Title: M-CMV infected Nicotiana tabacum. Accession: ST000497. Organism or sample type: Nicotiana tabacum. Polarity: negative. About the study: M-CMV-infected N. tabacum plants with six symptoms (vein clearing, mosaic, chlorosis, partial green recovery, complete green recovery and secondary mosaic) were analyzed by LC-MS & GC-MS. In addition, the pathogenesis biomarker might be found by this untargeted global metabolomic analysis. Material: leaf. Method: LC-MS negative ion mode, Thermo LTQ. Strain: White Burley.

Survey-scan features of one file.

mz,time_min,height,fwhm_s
583.3,4.63,2.8e3,4
601.4,4.63,1.1e3,5
280.5,4.63,9.9e2,30
348.6,4.63,7.4e2,10
421.3,4.63,6.3e2,4
625.2,4.63,5.8e2,4
647.4,4.63,5.6e2,10
86.1,4.63,5.5e2,15
525.4,4.63,5.1e2,9
220.7,4.64,1.4e3,10
355.2,4.64,1.3e3,4
289.1,4.64,9.4e2,3
359.3,4.64,7.5e2,6
624.5,4.64,5.6e2,6
386.1,4.65,6.8e2,5
489.3,4.65,5.4e2,5
663.4,4.65,4.9e2,20
356.7,4.65,1.3e3,8
358.9,4.65,7.6e2,9
247.1,4.65,6.6e2,9
811.5,4.65,6.4e2,6
705.0,4.65,6.3e2,3
719.4,4.65,5.9e2,3
559.3,4.65,5.8e2,7
648.5,4.65,5.3e2,4
378.3,4.65,5.0e2,10
515.1,4.65,4.7e2,6
613.2,4.65,4.6e2,10
323.2,4.66,3.2e3,3
370.5,4.66,8.8e2,9
278.7,4.66,8.6e2,12
436.8,4.66,6.9e2,5
807.5,4.66,4.9e2,11
835.2,4.66,4.8e2,3
174.2,4.67,2.9e3,2
369.3,4.67,1.4e3,4
393.0,4.67,1.2e3,3
641.3,4.67,1.0e3,2
394.2,4.67,6.4e2,7
575.4,4.67,5.6e2,3
